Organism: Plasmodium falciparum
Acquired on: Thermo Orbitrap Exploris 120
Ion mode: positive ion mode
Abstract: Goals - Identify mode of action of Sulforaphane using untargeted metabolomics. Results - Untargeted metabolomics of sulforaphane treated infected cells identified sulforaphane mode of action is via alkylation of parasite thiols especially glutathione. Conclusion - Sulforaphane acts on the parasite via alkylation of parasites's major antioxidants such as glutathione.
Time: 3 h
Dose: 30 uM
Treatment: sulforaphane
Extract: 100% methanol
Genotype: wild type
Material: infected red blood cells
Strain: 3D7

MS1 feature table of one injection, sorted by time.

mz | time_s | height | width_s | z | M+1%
391.183 | 584 | 2.5e5 | 7 | - | -
267.120 | 585 | 7.6e5 | 11 | - | -
168.069 | 585 | 3.9e5 | 6 | - | -
345.095 | 585 | 3.0e5 | 16 | - | -
472.376 | 585 | 2.7e5 | 85 | - | -
731.240 | 586 | 2.1e6 | 14 | - | -
501.114 | 586 | 1.3e6 | 14 | - | -
244.129 | 586 | 1.0e6 | 15 | - | -
855.476 | 586 | 5.5e5 | 8 | - | -
160.097 | 586 | 5.4e5 | 18 | - | -
225.132 | 586 | 4.7e5 | 65 | - | -
435.333 | 586 | 3.1e5 | 12 | - | -
340.246 | 587 | 6.3e5 | 6 | 2 | 44
922.135 | 587 | 5.2e5 | 6 | - | -
227.168 | 587 | 3.9e5 | 23 | - | -
498.281 | 587 | 3.5e5 | 15 | - | -
322.107 | 587 | 3.0e5 | 15 | - | -
699.257 | 588 | 2.8e5 | 145 | - | -
513.126 | 589 | 8.1e5 | 15 | 1 | 17
342.239 | 589 | 7.9e5 | 13 | 1 | 23
257.067 | 589 | 4.1e5 | 15 | - | -
370.164 | 589 | 3.6e5 | 12 | - | -
343.296 | 589 | 3.4e5 | 98 | - | -
474.104 | 589 | 3.3e5 | 15 | - | -
502.118 | 589 | 3.1e5 | 12 | - | -
227.182 | 589 | 2.6e5 | 25 | - | -
732.244 | 590 | 1.0e6 | 13 | - | -
446.261 | 590 | 9.1e5 | 19 | 1 | 27
223.634 | 590 | 7.5e5 | 16 | - | -
231.134 | 590 | 4.4e5 | 17 | - | -
488.297 | 590 | 4.0e5 | 12 | - | -
116.076 | 590 | 3.4e5 | 12 | - | -
116.064 | 590 | 3.1e5 | 13 | - | -
684.482 | 591 | 6.0e5 | 25 | - | -
855.225 | 591 | 4.3e5 | 8 | - | -
71.069 | 591 | 4.2e5 | 16 | - | -
481.246 | 591 | 3.9e5 | 10 | - | -
227.169 | 591 | 3.0e5 | 26 | - | -
116.078 | 591 | 2.4e5 | 11 | - | -
257.097 | 592 | 5.4e5 | 17 | - | -
466.189 | 592 | 5.0e5 | 14 | - | -
760.870 | 592 | 2.7e5 | 16 | - | -
170.092 | 592 | 2.6e5 | 16 | - | -
90.091 | 592 | 2.7e6 | 7 | - | -
116.068 | 592 | 5.2e5 | 5 | - | -
1037.027 | 592 | 3.4e5 | 8 | - | -
340.272 | 593 | 5.0e5 | 19 | - | -
158.092 | 593 | 2.9e5 | 6 | - | -
228.173 | 594 | 3.7e5 | 80 | - | -
247.058 | 594 | 2.5e5 | 20 | - | -
256.082 | 595 | 1.3e6 | 12 | - | -
418.291 | 595 | 9.2e5 | 45 | - | -
432.307 | 595 | 9.0e5 | 116 | - | -
173.092 | 595 | 7.8e5 | 17 | - | -
227.168 | 595 | 4.1e5 | 53 | - | -
351.251 | 595 | 3.8e5 | 25 | - | -
277.083 | 595 | 2.7e5 | 16 | - | -
829.923 | 595 | 2.6e5 | 5 | - | -
384.180 | 595 | 2.5e5 | 14 | - | -
284.099 | 595 | 2.5e5 | 16 | - | -
200.176 | 596 | 2.4e6 | 16 | - | -
349.118 | 597 | 5.5e5 | 34 | - | -
412.797 | 597 | 3.2e5 | 54 | - | -
702.497 | 598 | 2.1e6 | 37 | - | -
161.137 | 598 | 1.1e6 | 12 | - | -
395.215 | 598 | 7.4e5 | 26 | - | -
684.683 | 598 | 6.5e5 | 13 | - | -
352.147 | 598 | 4.1e5 | 14 | - | -
119.126 | 598 | 4.0e5 | 61 | - | -
191.103 | 598 | 3.7e5 | 13 | - | -
103.123 | 598 | 3.0e5 | 27 | - | -
419.295 | 598 | 2.4e5 | 65 | - | -
340.249 | 599 | 4.0e5 | 13 | - | -
201.179 | 599 | 2.6e5 | 14 | - | -
538.218 | 600 | 1.1e6 | 13 | 1 | 23
74.096 | 601 | 1.6e6 | 63 | - | -
366.133 | 601 | 1.2e6 | 15 | - | -
112.087 | 601 | 1.0e6 | 150 | - | -
275.160 | 601 | 2.7e5 | 7 | - | -
192.087 | 601 | 2.6e5 | 17 | - | -
250.051 | 602 | 1.0e6 | 27 | - | -
475.873 | 602 | 3.2e5 | 32 | - | -
352.118 | 602 | 2.4e5 | 14 | - | -
234.077 | 602 | 2.7e6 | 22 | - | -
489.267 | 602 | 2.6e6 | 14 | 1 | 24
203.103 | 602 | 9.8e5 | 15 | - | -
340.273 | 602 | 5.8e5 | 19 | - | -
361.208 | 602 | 5.1e5 | 11 | - | -
497.337 | 602 | 4.7e5 | 65 | - | -
229.182 | 602 | 3.9e5 | 24 | - | -
846.384 | 602 | 3.7e5 | 15 | - | -
414.162 | 602 | 3.4e5 | 14 | - | -
414.191 | 602 | 3.0e5 | 13 | - | -
407.111 | 602 | 2.9e5 | 14 | - | -
300.278 | 602 | 2.5e5 | 18 | - | -
144.102 | 603 | 1.3e6 | 11 | - | -
234.108 | 603 | 4.8e5 | 17 | - | -
260.149 | 603 | 4.7e5 | 12 | - | -
378.151 | 603 | 4.5e5 | 14 | - | -
333.169 | 603 | 2.6e5 | 24 | - | -
400.133 | 603 | 2.5e5 | 9 | - | -
303.166 | 604 | 5.4e5 | 7 | - | -
330.073 | 604 | 4.7e5 | 43 | - | -
331.254 | 604 | 2.7e5 | 25 | - | -
328.127 | 604 | 2.5e5 | 10 | - | -
340.246 | 605 | 6.8e5 | 33 | - | -
666.133 | 606 | 4.0e5 | 9 | - | -
717.468 | 606 | 2.9e5 | 38 | - | -
161.092 | 606 | 2.8e5 | 53 | - | -
165.055 | 607 | 2.4e6 | 14 | 1 | 11
136.076 | 607 | 1.2e6 | 14 | - | -
797.251 | 607 | 7.7e5 | 12 | 1 | 42
100.112 | 607 | 7.0e5 | 153 | - | -
227.183 | 607 | 4.2e5 | 30 | - | -
428.276 | 607 | 4.1e5 | 22 | - | -
290.135 | 607 | 3.1e5 | 14 | - | -
340.775 | 607 | 2.8e5 | 52 | - | -
406.132 | 608 | 9.1e5 | 8 | 1 | 20
274.187 | 608 | 3.5e5 | 9 | - | -
265.085 | 608 | 3.3e5 | 15 | - | -
340.277 | 608 | 3.3e5 | 15 | - | -
188.035 | 608 | 3.2e5 | 8 | - | -
344.291 | 608 | 2.7e5 | 35 | - | -
342.265 | 608 | 2.5e5 | 29 | - | -
175.108 | 609 | 6.4e5 | 14 | - | -
703.500 | 609 | 4.3e5 | 29 | - | -
617.219 | 609 | 3.7e5 | 8 | - | -
213.178 | 609 | 2.7e5 | 46 | - | -
781.223 | 610 | 3.7e5 | 8 | 1 | 40
760.201 | 610 | 3.3e5 | 13 | - | -
453.313 | 610 | 3.2e5 | 19 | - | -
470.261 | 610 | 3.2e5 | 9 | - | -
473.177 | 610 | 2.7e5 | 9 | - | -
457.269 | 611 | 1.1e6 | 9 | 1 | 19
270.120 | 611 | 5.5e5 | 12 | - | -
227.169 | 611 | 3.4e5 | 22 | - | -
314.085 | 611 | 3.4e5 | 12 | - | -
565.225 | 611 | 3.1e5 | 11 | - | -
340.747 | 611 | 2.6e5 | 12 | - | -
274.092 | 612 | 7.3e5 | 15 | 1 | 22
384.150 | 612 | 6.2e5 | 15 | - | -
431.223 | 612 | 4.1e5 | 15 | - | -
429.208 | 612 | 3.4e5 | 14 | - | -
198.149 | 612 | 2.5e5 | 112 | - | -
393.169 | 613 | 6.6e5 | 15 | - | -
123.044 | 613 | 3.0e5 | 13 | - | -
377.141 | 613 | 1.0e6 | 14 | - | -
632.288 | 613 | 3.2e5 | 18 | - | -
189.123 | 614 | 4.3e5 | 16 | - | -
315.159 | 614 | 3.6e5 | 23 | - | -
687.102 | 614 | 3.2e5 | 27 | - | -
313.114 | 614 | 3.1e5 | 15 | - | -
235.634 | 614 | 3.1e5 | 18 | - | -
536.266 | 614 | 3.0e5 | 13 | - | -
86.071 | 614 | 2.6e5 | 105 | - | -
680.013 | 615 | 2.7e5 | 28 | - | -
430.722 | 616 | 8.1e5 | 14 | - | -
340.273 | 616 | 5.8e5 | 17 | - | -
360.224 | 617 | 1.0e6 | 21 | - | -
247.129 | 617 | 6.0e5 | 17 | - | -
731.606 | 617 | 5.1e5 | 15 | - | -
227.183 | 617 | 3.4e5 | 17 | - | -
686.347 | 617 | 3.1e5 | 11 | - | -
351.158 | 617 | 2.9e5 | 16 | - | -
361.118 | 617 | 2.7e5 | 12 | - | -
759.638 | 617 | 2.5e5 | 21 | - | -
212.088 | 618 | 1.3e6 | 13 | - | -
760.424 | 618 | 1.1e6 | 4 | - | -
760.645 | 618 | 8.4e5 | 9 | - | -
684.582 | 618 | 6.9e5 | 20 | - | -
231.097 | 618 | 6.0e5 | 46 | - | -
760.758 | 618 | 5.6e5 | 27 | - | -
242.629 | 618 | 4.6e5 | 15 | - | -
747.573 | 618 | 3.8e5 | 32 | - | -
162.076 | 618 | 2.9e5 | 31 | - | -
426.048 | 618 | 2.7e5 | 15 | - | -
231.170 | 618 | 2.5e5 | 34 | - | -
231.111 | 618 | 2.4e5 | 12 | - | -
774.601 | 619 | 9.5e5 | 26 | - | -
811.669 | 619 | 8.4e5 | 26 | - | -
1011.180 | 619 | 4.4e5 | 13 | - | -
736.576 | 619 | 3.6e5 | 16 | - | -
212.106 | 619 | 3.2e5 | 40 | - | -
637.136 | 619 | 2.8e5 | 15 | - | -
758.570 | 620 | 2.9e6 | 28 | 1 | 47
762.591 | 620 | 2.2e6 | 27 | - | -
760.539 | 620 | 9.4e5 | 7 | - | -
84.510 | 620 | 8.2e5 | 27 | - | -
732.554 | 620 | 6.9e5 | 29 | - | -
212.104 | 620 | 6.6e5 | 30 | - | -
855.351 | 620 | 5.6e5 | 12 | - | -
684.482 | 620 | 5.5e5 | 11 | - | -
684.783 | 620 | 5.4e5 | 6 | - | -
335.064 | 620 | 4.3e5 | 14 | - | -
413.790 | 620 | 4.1e5 | 27 | - | -
703.575 | 621 | 2.4e6 | 26 | 1 | 36
1006.661 | 621 | 1.3e6 | 14 | - | -
345.078 | 621 | 1.2e6 | 13 | - | -
785.589 | 621 | 6.6e5 | 26 | - | -
724.083 | 621 | 3.4e5 | 24 | - | -
320.091 | 621 | 2.5e5 | 14 | - | -
664.146 | 622 | 6.4e5 | 13 | - | -
136.062 | 622 | 5.8e5 | 7 | - | -
212.086 | 622 | 5.6e5 | 19 | - | -
143.045 | 622 | 5.1e5 | 17 | - | -
698.255 | 622 | 3.5e5 | 89 | - | -
453.317 | 622 | 2.9e5 | 15 | - | -
429.040 | 622 | 2.8e5 | 14 | - | -
813.620 | 622 | 2.5e5 | 10 | - | -
124.087 | 622 | 2.5e5 | 103 | - | -
212.100 | 623 | 1.1e6 | 18 | - | -
239.139 | 623 | 1.1e6 | 16 | - | -
524.058 | 623 | 9.3e5 | 16 | - | -
668.611 | 623 | 5.8e5 | 10 | - | -
353.075 | 623 | 5.4e5 | 15 | - | -
675.102 | 623 | 4.5e5 | 17 | 2 | 59
763.597 | 623 | 4.0e5 | 20 | - | -
812.672 | 623 | 3.7e5 | 30 | - | -
921.912 | 623 | 3.0e5 | 6 | - | -
841.716 | 623 | 2.8e5 | 23 | - | -
801.684 | 623 | 2.7e5 | 29 | - | -
213.095 | 624 | 1.2e6 | 26 | - | -
790.623 | 624 | 9.7e5 | 27 | - | -
785.653 | 624 | 3.6e5 | 28 | - | -
769.661 | 624 | 3.3e5 | 9 | - | -
87.625 | 624 | 2.6e5 | 24 | - | -
400.219 | 624 | 2.4e5 | 7 | - | -
995.671 | 624 | 1.8e6 | 12 | 2 | 80
73.903 | 624 | 1.3e6 | 16 | - | -
787.669 | 624 | 1.0e6 | 28 | 1 | 52
1007.163 | 624 | 9.3e5 | 16 | - | -
1007.666 | 624 | 4.9e5 | 9 | - | -
817.707 | 624 | 4.9e5 | 21 | - | -
291.834 | 624 | 4.1e5 | 12 | - | -
733.623 | 624 | 3.9e5 | 15 | - | -
679.481 | 624 | 3.5e5 | 27 | - | -
465.208 | 624 | 3.1e5 | 9 | - | -
300.278 | 624 | 2.5e5 | 15 | - | -
149.128 | 625 | 7.2e5 | 35 | - | -
215.094 | 625 | 6.1e5 | 24 | - | -
760.870 | 625 | 4.4e5 | 16 | - | -
922.134 | 625 | 4.0e5 | 16 | - | -
212.083 | 625 | 3.1e5 | 33 | - | -
698.545 | 625 | 2.9e5 | 41 | - | -
234.097 | 625 | 2.8e5 | 18 | - | -
332.147 | 625 | 2.8e5 | 14 | - | -
428.037 | 626 | 1.8e6 | 16 | - | -
836.616 | 626 | 2.6e5 | 30 | - | -
780.554 | 626 | 2.5e5 | 40 | - | -
668.110 | 627 | 7.1e5 | 13 | - | -
334.066 | 627 | 3.4e5 | 16 | - | -
760.200 | 627 | 3.0e5 | 13 | - | -
437.247 | 628 | 2.2e6 | 16 | 1 | 8
266.142 | 628 | 1.2e6 | 12 | 2 | 23
291.499 | 628 | 1.0e6 | 14 | - | -
855.226 | 628 | 3.5e5 | 12 | - | -
214.099 | 629 | 1.2e6 | 32 | 1 | 14
875.204 | 629 | 1.1e6 | 24 | 1 | 39
735.573 | 629 | 1.1e6 | 31 | - | -
816.704 | 629 | 1.1e6 | 29 | - | -
381.146 | 629 | 9.4e5 | 11 | - | -
124.059 | 629 | 6.5e5 | 16 | - | -
340.248 | 629 | 6.2e5 | 10 | - | -
679.550 | 629 | 5.7e5 | 38 | - | -
531.277 | 629 | 4.3e5 | 12 | - | -
733.557 | 629 | 4.3e5 | 22 | - | -
433.224 | 629 | 3.5e5 | 14 | - | -
613.182 | 629 | 3.3e5 | 32 | - | -
365.207 | 629 | 3.1e5 | 16 | - | -
664.069 | 629 | 3.0e5 | 17 | - | -
375.199 | 629 | 3.0e5 | 21 | - | -
242.223 | 629 | 2.6e5 | 45 | - | -
248.035 | 629 | 2.4e5 | 8 | - | -
233.113 | 630 | 2.0e6 | 14 | - | -
343.307 | 630 | 2.6e5 | 36 | - | -
686.099 | 631 | 9.6e5 | 27 | - | -
855.602 | 631 | 3.8e5 | 5 | - | -
432.220 | 632 | 1.7e6 | 14 | - | -
212.090 | 632 | 1.4e6 | 6 | - | -
247.140 | 632 | 1.0e6 | 12 | - | -
250.047 | 632 | 8.2e5 | 14 | - | -
323.164 | 632 | 6.3e5 | 14 | - | -
456.209 | 632 | 3.8e5 | 29 | - | -
701.339 | 632 | 3.3e5 | 8 | - | -
168.069 | 632 | 2.7e5 | 5 | - | -
855.475 | 633 | 4.1e5 | 32 | - | -
710.310 | 633 | 3.9e5 | 11 | - | -
911.163 | 633 | 3.3e5 | 7 | - | -
212.089 | 634 | 1.1e6 | 16 | - | -
684.683 | 634 | 5.1e5 | 17 | - | -
301.179 | 634 | 2.8e5 | 56 | - | -
375.224 | 634 | 2.7e6 | 15 | 1 | 18
444.201 | 634 | 7.2e5 | 13 | - | -
495.102 | 634 | 6.1e5 | 11 | - | -
362.077 | 634 | 4.5e5 | 12 | - | -
453.370 | 634 | 3.8e5 | 68 | - | -
252.144 | 634 | 2.9e5 | 36 | - | -
579.607 | 634 | 2.5e5 | 8 | - | -
423.183 | 635 | 1.2e6 | 50 | 1 | 17
112.050 | 635 | 1.0e6 | 14 | - | -
309.129 | 635 | 8.8e5 | 25 | - | -
629.326 | 635 | 4.3e5 | 14 | - | -
542.290 | 635 | 3.3e5 | 23 | - | -
227.182 | 635 | 3.2e5 | 21 | - | -
242.115 | 635 | 2.8e5 | 10 | - | -
333.169 | 635 | 2.8e5 | 14 | - | -
586.312 | 635 | 2.6e5 | 13 | - | -
344.066 | 636 | 2.8e6 | 12 | 1 | 14
326.182 | 636 | 5.5e5 | 15 | - | -
342.166 | 636 | 5.0e5 | 39 | - | -
235.689 | 636 | 4.4e5 | 18 | - | -
300.265 | 636 | 2.6e5 | 9 | - | -
425.207 | 636 | 2.6e5 | 13 | - | -
214.119 | 637 | 1.3e6 | 14 | - | -
230.079 | 637 | 5.6e5 | 13 | - | -
300.197 | 637 | 3.5e5 | 19 | - | -
362.084 | 639 | 3.8e5 | 11 | - | -
315.159 | 639 | 3.2e5 | 30 | - | -
469.198 | 640 | 1.2e6 | 11 | 1 | 24
191.103 | 640 | 6.5e5 | 13 | - | -
257.153 | 640 | 5.6e5 | 26 | - | -
405.209 | 640 | 2.6e5 | 15 | - | -
425.045 | 641 | 1.9e6 | 19 | 1 | 13
247.092 | 641 | 1.3e6 | 13 | - | -
760.537 | 641 | 9.2e5 | 6 | - | -
349.767 | 641 | 7.0e5 | 51 | - | -
104.107 | 641 | 6.7e5 | 17 | - | -
855.226 | 641 | 3.8e5 | 7 | - | -
515.213 | 641 | 2.7e5 | 7 | - | -
873.280 | 641 | 2.5e5 | 11 | - | -
453.377 | 641 | 2.5e5 | 10 | - | -
348.196 | 641 | 2.4e5 | 8 | - | -
338.182 | 642 | 1.5e6 | 15 | - | -
89.071 | 642 | 1.2e6 | 26 | - | -
88.076 | 642 | 1.1e6 | 153 | - | -
340.273 | 642 | 7.2e5 | 15 | 2 | 41
855.602 | 642 | 4.7e5 | 5 | - | -
432.155 | 642 | 4.2e5 | 11 | - | -
445.165 | 642 | 3.4e5 | 13 | - | -
100.076 | 642 | 3.1e5 | 30 | - | -
292.150 | 642 | 2.9e5 | 12 | - | -
168.069 | 642 | 2.8e5 | 15 | - | -
331.254 | 642 | 2.7e5 | 13 | - | -
280.092 | 643 | 2.5e6 | 9 | 1 | 9
227.677 | 643 | 9.1e5 | 29 | - | -
250.051 | 643 | 7.2e5 | 21 | - | -
227.183 | 643 | 3.9e5 | 26 | - | -
352.117 | 643 | 2.6e5 | 13 | - | -
276.196 | 644 | 1.3e6 | 113 | 1 | 24
336.088 | 644 | 1.3e6 | 14 | - | -
277.103 | 644 | 1.3e6 | 14 | 1 | 13
347.193 | 644 | 9.8e5 | 15 | - | -
258.102 | 644 | 8.0e5 | 14 | - | -
258.103 | 644 | 7.8e5 | 4 | - | -
296.066 | 644 | 3.3e5 | 7 | - | -
475.873 | 644 | 2.8e5 | 37 | - | -
210.089 | 644 | 2.6e5 | 20 | - | -
259.107 | 644 | 2.5e5 | 14 | - | -
333.054 | 644 | 2.5e5 | 10 | - | -
351.251 | 644 | 5.7e5 | 21 | - | -
684.883 | 645 | 3.2e5 | 17 | - | -
299.085 | 645 | 2.8e5 | 12 | - | -
144.982 | 646 | 1.9e6 | 34 | - | -
106.086 | 646 | 6.2e5 | 41 | - | -
72.044 | 646 | 5.8e5 | 31 | - | -
145.097 | 646 | 4.6e5 | 34 | - | -
157.170 | 646 | 3.5e5 | 41 | - | -
322.161 | 646 | 2.7e5 | 12 | - | -
166.089 | 647 | 2.4e6 | 114 | 1 | 8
702.497 | 647 | 1.5e6 | 32 | - | -
146.980 | 647 | 8.1e5 | 32 | - | -
395.215 | 647 | 6.3e5 | 19 | - | -
377.203 | 647 | 6.1e5 | 12 | - | -
684.582 | 647 | 5.1e5 | 9 | - | -
195.123 | 647 | 3.6e5 | 73 | - | -
304.114 | 647 | 3.4e5 | 13 | - | -
227.168 | 647 | 3.3e5 | 13 | - | -
428.276 | 647 | 3.2e5 | 33 | - | -
383.204 | 647 | 3.2e5 | 13 | - | -
238.099 | 647 | 2.7e5 | 108 | - | -
340.746 | 647 | 2.5e5 | 6 | - | -
205.068 | 648 | 2.1e6 | 10 | - | -
403.194 | 648 | 4.6e5 | 12 | - | -
497.199 | 649 | 7.7e5 | 14 | - | -
228.099 | 649 | 6.4e5 | 11 | - | -
541.161 | 649 | 4.4e5 | 15 | - | -
462.158 | 649 | 3.3e5 | 15 | - | -
684.281 | 649 | 2.8e5 | 6 | - | -
244.202 | 650 | 2.0e6 | 39 | - | -
308.078 | 650 | 7.4e5 | 9 | - | -
340.273 | 650 | 6.0e5 | 18 | - | -
306.076 | 650 | 5.9e5 | 14 | - | -
308.074 | 650 | 4.1e5 | 9 | - | -
215.175 | 650 | 4.0e5 | 111 | - | -
453.316 | 650 | 3.4e5 | 27 | - | -
321.166 | 650 | 2.5e5 | 14 | - | -
179.048 | 651 | 9.4e5 | 12 | - | -
346.047 | 651 | 6.4e5 | 14 | - | -
122.081 | 651 | 5.3e5 | 36 | - | -
498.256 | 652 | 1.1e6 | 13 | 1 | 23
